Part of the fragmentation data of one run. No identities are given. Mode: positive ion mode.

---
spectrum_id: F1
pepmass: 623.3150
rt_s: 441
peaks:
  157.0463: 3112
  208.1079: 3335
  295.2509: 4560
  299.1603: 3448
  304.0630: 2669
  311.1760: 3448
  318.0045: 3891
  369.1901: 4560
  379.7739: 5112
  387.7812: 4113
  402.1895: 3112
  415.0830: 3335
  462.1419: 8008
  468.1480: 2780
  490.2358: 2780
  495.1342: 3670
  502.2674: 2780
  507.3069: 3670
  507.8801: 3448
  515.2217: 2890
  529.0324: 2669
  537.1195: 4447
  550.3318: 8785
  557.0986: 2890
  560.1988: 2780
  563.6617: 6780
  594.3027: 4389
  594.3214: 10000
  594.8018: 3001
  595.2535: 6896
  602.4169: 3448
  606.3657: 3001
  615.3741: 3225
  615.8226: 3112

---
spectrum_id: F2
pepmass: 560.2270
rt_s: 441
peaks:
  128.0487: 2138
  142.1323: 2581
  212.0619: 5456
  258.1239: 1991
  265.1050: 10000
  265.1268: 3923
  267.0825: 1843
  271.1374: 3907
  279.2211: 3393
  280.2012: 2507
  284.1950: 5381
  295.2568: 2138
  296.7437: 3981
  303.0238: 1917
  337.1851: 4130
  340.1701: 4647
  350.2443: 1843
  371.1758: 1843
  371.2269: 1917
  374.0864: 2359
  374.8185: 1917
  409.3423: 4647
  412.3485: 1917
  422.2783: 4791
  433.2712: 1917
  442.3077: 3981
  502.2311: 5014
  510.3885: 1843
  531.2711: 2212
  531.2928: 4130
  543.3112: 1991
  544.3012: 5237
  550.8372: 2065
  550.8982: 2286

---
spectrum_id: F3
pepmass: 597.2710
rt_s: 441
peaks:
  81.0779: 3245
  124.1082: 4942
  133.0950: 4055
  145.1127: 1917
  149.0589: 2508
  211.1001: 3541
  221.1299: 2654
  229.0476: 1917
  233.1664: 2508
  258.2281: 8183
  265.1262: 2729
  280.2349: 2139
  288.1673: 2359
  299.2319: 1917
  324.7660: 3908
  329.2800: 2803
  345.1480: 1917
  372.1665: 3318
  409.1844: 10000
  416.0726: 1991
  423.2078: 2745
  424.9008: 2286
  437.2312: 2950
  438.2206: 1771
  456.7388: 1844
  459.0641: 2434
  470.2000: 1917
  475.1535: 3391
  481.2351: 2064
  498.6923: 2508
  498.8562: 2064
  515.3062: 1844
  547.0906: 1917
  550.5405: 1991
  576.4490: 3688
  589.3496: 3023

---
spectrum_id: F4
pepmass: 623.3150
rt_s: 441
peaks:
  99.9915: 4211
  301.1013: 4386
  322.1541: 4911
  351.0574: 5964
  395.2459: 5437
  402.8047: 5614
  438.3478: 4211
  460.1760: 4036
  493.9750: 4386
  497.2664: 4911
  505.2212: 4911
  508.3611: 7193
  514.6204: 8244
  517.0848: 10000
  524.3703: 4561
  525.3091: 7193
  537.1102: 4386
  537.1254: 9437
  537.5986: 5437
  541.1974: 5437
  541.3003: 4211
  542.0098: 5787
  542.2209: 4911
  545.3099: 4211
  550.7880: 4211
  560.0909: 4211
  577.4044: 5787
  594.8063: 5086
  595.2294: 5964
  605.2312: 9822
  616.3107: 4386

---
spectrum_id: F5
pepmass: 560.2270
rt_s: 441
peaks:
  100.1157: 5271
  149.0297: 7132
  157.0512: 2585
  176.0240: 4239
  177.1211: 3823
  184.1735: 4443
  207.0718: 2791
  229.0432: 3411
  239.0532: 4239
  255.1625: 6614
  259.2175: 2791
  265.0947: 2970
  265.1033: 10000
  330.8073: 3721
  351.2067: 3101
  393.1251: 2585
  398.2127: 3929
  402.0756: 3101
  419.0389: 2791
  442.2789: 3515
  452.1284: 2687
  462.5556: 2481
  463.1730: 4443
  483.2382: 2791
  496.6991: 2791
  500.0049: 2895
  516.2358: 3619
  517.0540: 2585
  522.7371: 2791
  524.1860: 2481
  534.2613: 2791
  542.1691: 4031
  543.5037: 2791
  552.1887: 3101
  552.3125: 2895

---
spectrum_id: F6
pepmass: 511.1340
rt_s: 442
peaks:
  149.0261: 278
  189.0558: 229
  207.0656: 1589
  265.1072: 10000
  266.1106: 879
  453.1153: 528

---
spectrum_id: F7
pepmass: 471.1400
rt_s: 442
peaks:
  121.0320: 245
  133.0276: 158
  143.0520: 105
  149.0231: 7207
  150.0280: 355
  150.0356: 131
  171.0479: 415
  189.0553: 8994
  190.0555: 329
  190.0630: 927
  207.0658: 6855
  208.0697: 460
  247.0963: 2228
  248.0982: 163
  248.1089: 115
  265.1002: 323
  265.1102: 1165
  266.1033: 165
  281.0467: 131
  297.0402: 8501
  298.0417: 759
  337.0590: 136
  337.0747: 140
  338.0681: 116
  339.0833: 583
  339.1009: 620
  340.0871: 142
  340.1029: 194
  355.0812: 10000
  356.0857: 1263
  366.2043: 127
  413.1273: 1334
  414.1303: 213

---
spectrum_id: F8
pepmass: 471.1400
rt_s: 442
peaks:
  121.0239: 125
  121.0318: 147
  133.0318: 144
  143.0480: 189
  149.0225: 7627
  150.0303: 542
  189.0549: 9697
  190.0584: 756
  207.0656: 6729
  208.0698: 525
  247.0992: 1783
  248.1019: 172
  265.1058: 925
  265.1184: 292
  266.1111: 178
  281.0473: 118
  293.0884: 118
  297.0402: 8711
  298.0335: 314
  298.0453: 1105
  337.0725: 172
  338.0703: 102
  339.0898: 1216
  340.0901: 170
  355.0813: 10000
  356.0844: 1150
  395.1105: 111
  413.1240: 1090
  414.1238: 238
  414.1450: 103
  456.8218: 117

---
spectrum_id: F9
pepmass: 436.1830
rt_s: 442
peaks:
  121.1097: 8621
  133.0905: 7414
  139.0549: 5000
  164.0372: 7414
  181.0580: 5864
  197.0541: 7757
  202.0924: 5000
  207.1371: 4657
  278.1725: 5346
  287.0921: 4311
  311.0421: 5346
  315.1344: 5175
  326.8263: 10000
  337.0365: 4482
  348.1533: 4482
  355.1519: 4311
  355.2749: 5000
  395.1542: 7243

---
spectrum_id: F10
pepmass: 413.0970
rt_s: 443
peaks:
  93.0343: 345
  105.0710: 688
  109.1092: 1022
  111.0823: 373
  133.0988: 387
  148.0866: 456
  149.0221: 6846
  150.0287: 705
  179.0771: 1368
  189.0527: 3362
  189.0624: 3076
  189.1357: 1143
  189.1444: 1192
  190.0540: 732
  190.0708: 497
  190.0875: 525
  207.0762: 1174
  213.1267: 608
  246.9919: 359
  279.1586: 359
  281.0468: 663
  282.1889: 760
  288.0756: 359
  297.0392: 10000
  298.0454: 1050
  298.0594: 1825
  300.0473: 359
  312.2389: 359
  317.0658: 359
  324.1984: 967
  326.1814: 359
  332.2317: 870
  355.0708: 1145
  355.0901: 2405
  373.1982: 732
  378.3436: 912

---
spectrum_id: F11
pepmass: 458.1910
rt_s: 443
peaks:
  83.0504: 369
  100.1168: 593
  113.0606: 269
  125.0451: 302
  131.0349: 448
  142.0269: 269
  177.1334: 358
  196.1787: 313
  211.1515: 291
  233.1551: 10000
  234.1591: 1277
  234.1680: 560
  236.1971: 548
  241.0910: 269
  241.1439: 515
  265.0328: 347
  273.2185: 313
  276.1060: 358
  279.1675: 616
  279.1843: 481
  281.1034: 280
  284.1496: 302
  325.3209: 302
  343.0767: 280
  343.2525: 369
  347.2056: 683
  356.0485: 280
  365.2655: 593
  377.1339: 336
  377.2057: 302
  396.1845: 358
  417.1431: 302
  417.2523: 414
  418.0927: 280
  423.3081: 280
  437.1834: 381

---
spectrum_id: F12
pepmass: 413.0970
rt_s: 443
peaks:
  101.1238: 1010
  105.9813: 505
  133.0361: 707
  149.0258: 10000
  152.0453: 525
  155.0497: 545
  161.1381: 848
  161.1453: 606
  164.0665: 747
  175.1542: 525
  189.0494: 667
  189.0589: 2544
  189.1395: 1595
  190.0514: 989
  192.1497: 989
  197.0495: 545
  207.0681: 956
  214.0410: 727
  227.2090: 626
  227.9679: 828
  273.0896: 646
  280.2206: 545
  280.9297: 626
  282.1845: 606
  282.1985: 1520
  288.2029: 667
  296.0502: 667
  297.0346: 8242
  297.0500: 3535
  331.2261: 767
  333.1882: 565
  339.0988: 889
  355.0763: 2827
  359.2372: 667
  372.7793: 929
  379.0390: 667

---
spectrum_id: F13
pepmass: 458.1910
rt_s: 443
peaks:
  112.1089: 646
  113.0585: 554
  125.0308: 1107
  156.0656: 807
  159.1159: 922
  166.1161: 784
  174.0931: 761
  176.1259: 600
  193.0627: 1107
  207.0718: 623
  210.1407: 554
  218.0370: 623
  233.1536: 10000
  234.1558: 833
  234.1645: 1035
  237.0691: 992
  240.1841: 692
  252.0866: 623
  253.1553: 1199
  259.2065: 623
  261.0966: 576
  274.1768: 669
  280.1732: 692
  284.8478: 554
  298.2277: 600
  301.1370: 623
  315.2031: 1153
  357.7815: 623
  359.1512: 1776
  372.1536: 600
  376.0124: 1084
  396.2359: 1038
  417.1959: 680
  417.2078: 738
  422.2445: 784
  428.2189: 576

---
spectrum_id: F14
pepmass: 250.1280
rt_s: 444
peaks:
  82.0725: 142
  99.0514: 172
  111.0665: 243
  128.0651: 167
  177.0761: 193
  192.0882: 167
  192.9924: 233
  194.0967: 284
  203.0924: 188
  208.1055: 222
  208.1137: 260
  219.1070: 299
  220.1107: 1203
  221.1079: 208
  221.1245: 765
  222.1283: 2291
  223.1350: 340
  234.1313: 1207
  235.1359: 10000
  236.1276: 213
  236.1382: 1059

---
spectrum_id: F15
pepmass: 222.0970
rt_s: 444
peaks:
  69.0751: 415
  81.0725: 324
  91.0538: 422
  99.9419: 316
  121.1006: 310
  165.0685: 520
  165.0781: 508
  167.0786: 429
  179.0670: 324
  179.0879: 556
  180.0883: 334
  182.0892: 331
  191.0698: 308
  192.0789: 394
  194.0901: 296
  204.0888: 359
  205.0923: 472
  206.0978: 1843
  207.1046: 10000
  208.1084: 598
  220.1212: 546
  222.0963: 294

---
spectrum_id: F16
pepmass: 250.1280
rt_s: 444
peaks:
  93.0691: 101
  95.0855: 178
  97.0638: 170
  143.0941: 150
  145.0929: 101
  168.1045: 101
  169.0327: 109
  176.0741: 231
  205.1807: 101
  208.0897: 247
  209.1151: 437
  220.1177: 269
  221.1163: 308
  222.1305: 1400
  232.1154: 101
  232.1712: 109
  234.1234: 312
  235.1369: 10000
  236.1210: 121
  236.1423: 672

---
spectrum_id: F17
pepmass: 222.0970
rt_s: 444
peaks:
  152.0588: 369
  165.0683: 678
  165.0773: 538
  166.0788: 462
  181.0988: 475
  191.0763: 377
  192.0760: 491
  192.0861: 1297
  206.0983: 2732
  207.1046: 10000
  208.1053: 573
  208.1136: 529

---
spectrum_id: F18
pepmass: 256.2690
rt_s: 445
peaks:
  91.0534: 922
  91.0593: 1916
  95.0902: 1844
  102.0478: 851
  105.0339: 1028
  120.0828: 851
  141.0747: 816
  144.1745: 10000
  144.1863: 1277
  145.1872: 1986
  154.0701: 1028
  156.0793: 1525
  157.0699: 1844
  160.0526: 958
  170.0701: 887
  170.0972: 1880
  171.1148: 2801
  175.0902: 816
  181.0955: 851
  185.1176: 1489
  185.1306: 1986
  195.0970: 993
  196.1378: 1064
  199.1339: 4185
  200.1465: 1241
  213.1416: 2048
  213.1491: 1941
  214.1162: 1738
  215.1449: 887
  216.1348: 1454
  227.0770: 1312
  227.1709: 958
  227.1809: 1241
  237.9962: 851
  238.1568: 1312
  240.1784: 958

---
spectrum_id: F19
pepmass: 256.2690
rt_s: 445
peaks:
  71.0873: 1750
  91.0547: 817
  99.1012: 1012
  105.0691: 1440
  109.9463: 817
  124.1232: 1478
  132.0775: 817
  142.1592: 856
  144.1752: 1440
  145.1058: 1440
  152.8281: 934
  154.0625: 856
  155.0887: 1128
  159.1252: 1750
  160.0612: 1984
  170.1202: 972
  175.0870: 1634
  183.0757: 1517
  183.1229: 972
  184.1092: 2100
  185.1178: 2140
  185.1324: 3167
  186.1291: 1401
  197.0955: 817
  198.1311: 1690
  199.1362: 10000
  200.1375: 934
  210.1283: 1012
  212.0715: 856
  212.1095: 2140
  226.0842: 1167
  227.1360: 1050
  227.1694: 3346
  228.1644: 1089
  241.1829: 1089
  242.1483: 1128

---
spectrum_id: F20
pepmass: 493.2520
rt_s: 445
peaks:
  95.0702: 2000
  101.0615: 3181
  126.0990: 5089
  149.0194: 2182
  187.0874: 2362
  195.1094: 3999
  217.0998: 2182
  223.1494: 2545
  230.0793: 5182
  231.0825: 2545
  243.0986: 3089
  264.0809: 3363
  267.1357: 2091
  269.0332: 2636
  274.1353: 2182
  293.1563: 2545
  317.1627: 2182
  349.2173: 2182
  360.0627: 2182
  368.1679: 2545
  374.0938: 2273
  391.1527: 2091
  393.2157: 5182
  394.1457: 3000
  395.3175: 2182
  397.1280: 2091
  407.0726: 2727
  416.2023: 2636
  431.2813: 2818
  433.1403: 2362
  437.1412: 10000
  437.1617: 2636
  453.1122: 2909
  458.2271: 2182
  475.2088: 2362

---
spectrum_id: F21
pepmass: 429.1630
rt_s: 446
peaks:
  59.0513: 6289
  103.0375: 3919
  110.0356: 2578
  114.0977: 7838
  123.0783: 3093
  144.0666: 2578
  149.0193: 2887
  156.1087: 3402
  159.1126: 2269
  177.0180: 2887
  190.9532: 3402
  210.0912: 2578
  223.1306: 2578
  227.0452: 8250
  233.1416: 3093
  233.1925: 2990
  249.1555: 3402
  249.1856: 2269
  259.1230: 2475
  265.1188: 6186
  271.1461: 2475
  282.1468: 2681
  284.1749: 3919
  285.1170: 3919
  292.2549: 4436
  322.6952: 2372
  328.6841: 2681
  335.0892: 2578
  354.2016: 3816
  394.2362: 2475
  397.1664: 10000
  403.2153: 4436
  403.2321: 5980
  411.2156: 4745
  412.2975: 2372
  412.3443: 5157

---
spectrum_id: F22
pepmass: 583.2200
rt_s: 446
peaks:
  83.0884: 557
  135.0771: 661
  140.0808: 504
  189.1302: 435
  199.0420: 470
  219.0651: 574
  261.0811: 1166
  263.1343: 435
  346.1397: 748
  359.0533: 626
  359.1635: 1113
  361.1278: 591
  363.1570: 470
  383.4341: 435
  435.2622: 435
  436.4753: 435
  441.2073: 852
  445.0726: 574
  447.9115: 522
  452.7617: 487
  469.2037: 487
  485.0771: 522
  500.9634: 678
  512.2095: 435
  515.7800: 435
  534.6688: 452
  537.1738: 435
  539.2765: 487
  541.9180: 522
  543.0948: 852
  543.1456: 10000
  543.1718: 1375
  543.3003: 765
  566.6873: 487

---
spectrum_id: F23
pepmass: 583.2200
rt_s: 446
peaks:
  217.1017: 1625
  261.0815: 1625
  277.1058: 2623
  323.2355: 1293
  327.1931: 1441
  345.1342: 1737
  345.1507: 1071
  351.2047: 2069
  359.1406: 1807
  359.1502: 3776
  363.1275: 1071
  363.1623: 1607
  372.1063: 1625
  381.0202: 1182
  386.2486: 1958
  387.1458: 997
  393.2502: 2031
  398.1579: 1035
  408.0287: 1108
  419.2215: 1071
  439.2304: 1219
  441.1938: 1441
  441.7177: 1182
  446.1434: 1071
  463.2591: 2438
  474.2953: 1071
  477.1548: 1699
  487.3382: 1884
  503.3557: 2771
  520.7946: 1514
  525.2207: 997
  543.1002: 1035
  543.1337: 10000
  543.1575: 7083
  555.1036: 1219
  566.2506: 1035

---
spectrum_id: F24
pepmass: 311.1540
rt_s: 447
peaks:
  57.0727: 423
  97.0651: 343
  107.0829: 172
  111.0454: 1150
  121.1015: 263
  121.1082: 177
  125.0602: 435
  129.0577: 212
  134.1156: 298
  145.1090: 263
  149.1005: 212
  153.0493: 326
  153.0612: 833
  153.1374: 183
  163.1073: 199
  173.0952: 378
  177.0925: 378
  181.1243: 618
  181.1329: 263
  189.0040: 212
  191.1099: 2179
  191.1229: 275
  193.0811: 223
  199.0649: 263
  209.1168: 10000
  210.1224: 1184
  219.0978: 166
  229.1361: 166
  237.0873: 172
  237.1115: 909
  237.1281: 389
  238.1122: 235
  241.0690: 195
  286.9588: 212
  294.1975: 286
  311.1501: 246

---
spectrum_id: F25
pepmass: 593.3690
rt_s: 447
peaks:
  175.1602: 3011
  203.1122: 4086
  206.1601: 3657
  209.1917: 2689
  218.0890: 2581
  243.1491: 2795
  263.1892: 6130
  277.1513: 3549
  278.9279: 2903
  292.2043: 3011
  342.1245: 3333
  376.1306: 2581
  386.2024: 3227
  387.6981: 3657
  392.2891: 3333
  395.8829: 2689
  449.0968: 2795
  471.1806: 4516
  513.1605: 4194
  516.8474: 6989
  536.0576: 3978
  553.2741: 2689
  558.1168: 3978
  560.0826: 3227
  565.2748: 2903
  569.2887: 10000
  576.2275: 2689
  576.4138: 2795
  577.2926: 3762

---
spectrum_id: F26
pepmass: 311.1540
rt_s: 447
peaks:
  93.0686: 164
  95.0801: 127
  97.0713: 255
  105.0706: 115
  107.0543: 117
  107.0947: 173
  111.0062: 127
  111.0429: 412
  118.9899: 123
  125.0588: 156
  136.1209: 136
  145.1037: 148
  149.0955: 291
  149.1010: 148
  151.0447: 131
  152.0273: 218
  153.0545: 1327
  177.1253: 115
  178.1294: 210
  181.0506: 341
  181.1235: 116
  181.1316: 184
  182.1290: 189
  189.0100: 337
  191.1063: 871
  193.1079: 131
  209.1169: 10000
  210.1158: 516
  210.1272: 207
  211.1330: 119
  219.1049: 263
  230.1124: 181
  237.1126: 629
  237.1769: 177
  238.1219: 160
  294.2488: 136

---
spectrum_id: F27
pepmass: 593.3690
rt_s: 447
peaks:
  87.0481: 4694
  99.0450: 8164
  124.1192: 6736
  131.0675: 4898
  175.1159: 4898
  197.1355: 6329
  265.1165: 6329
  290.2484: 5306
  309.1376: 9592
  323.1596: 5306
  331.1609: 4898
  337.0372: 5102
  337.2510: 5306
  354.1348: 8572
  379.6550: 5306
  405.1938: 5507
  458.2039: 5102
  459.1649: 5711
  496.3026: 4694
  519.1873: 6329
  529.3376: 5102
  532.2296: 5507
  534.2893: 6736
  534.3396: 9184
  534.3753: 8572
  537.2026: 5306
  554.1257: 7144
  559.7891: 6125
  573.6906: 10000
  577.2979: 7552
  580.8924: 6736

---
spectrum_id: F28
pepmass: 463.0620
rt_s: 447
peaks:
  100.0801: 848
  145.1077: 668
  161.0698: 1543
  183.0958: 591
  189.0683: 591
  210.0945: 720
  211.0435: 1285
  212.0595: 1697
  224.0882: 643
  251.1288: 694
  253.1549: 977
  255.1087: 591
  257.1575: 823
  275.0298: 1003
  276.0368: 591
  277.1115: 951
  295.1982: 771
  305.0698: 1003
  329.1479: 643
  329.8100: 745
  333.1779: 643
  370.2192: 848
  372.0794: 10000
  373.0922: 668
  381.1280: 617
  400.2693: 1003
  401.1371: 1131
  404.2474: 1234
  405.2253: 668
  406.1326: 1054
  420.0716: 591
  422.2111: 1620
  437.2664: 1799
  445.1855: 591
  445.2866: 848
  446.1777: 745

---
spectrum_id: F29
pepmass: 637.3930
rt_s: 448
peaks:
  109.0680: 3146
  112.1170: 7078
  133.0888: 2922
  183.1187: 3257
  187.1140: 3257
  215.1350: 4270
  217.1186: 2922
  219.1799: 3708
  253.0567: 2695
  268.1430: 5506
  297.2662: 3484
  343.1948: 3370
  352.1503: 2922
  362.2147: 3146
  383.2169: 3594
  398.2001: 7864
  401.3372: 3819
  420.1963: 2695
  422.1795: 4607
  426.9705: 3484
  433.2609: 3370
  437.2305: 3146
  467.1754: 3146
  480.7045: 3370
  516.0645: 3708
  529.7177: 5506
  546.7658: 3033
  552.2842: 10000
  578.1482: 4045
  581.2169: 3257
  598.7403: 2922
  603.2656: 5390
  611.9810: 3708
  619.4330: 3370
  625.0468: 3146
  626.9749: 3708

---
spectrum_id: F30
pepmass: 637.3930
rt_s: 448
peaks:
  114.0854: 3870
  115.9640: 6288
  117.0568: 3870
  171.1098: 4195
  190.1057: 5965
  207.0734: 4195
  233.1158: 4836
  240.0461: 3549
  245.1102: 3870
  247.1276: 4677
  297.2142: 8226
  307.1115: 4513
  307.1628: 5805
  318.2826: 4677
  322.2695: 10000
  333.1683: 3549
  339.3080: 3870
  367.1358: 7739
  384.1716: 4354
  397.3155: 4677
  417.1974: 3387
  419.0396: 3549
  449.0912: 4354
  485.2729: 3549
  505.2121: 3708
  564.7526: 3549
  567.5590: 5323
  570.7712: 6288
  583.2927: 4031
  595.1267: 4195
  614.3160: 3870
  627.8593: 3387

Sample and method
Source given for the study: cover crops
Preparation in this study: Root exudates analyzed by UPLC coupled to Xevo G2-XS Q-TOF mass spectrometer in fast DDA mode.
Study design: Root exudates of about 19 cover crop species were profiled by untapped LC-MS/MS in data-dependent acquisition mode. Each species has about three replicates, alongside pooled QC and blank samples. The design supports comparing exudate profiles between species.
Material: root exudate
Project: CoverCrop RootExudates LCMS/MS DDA
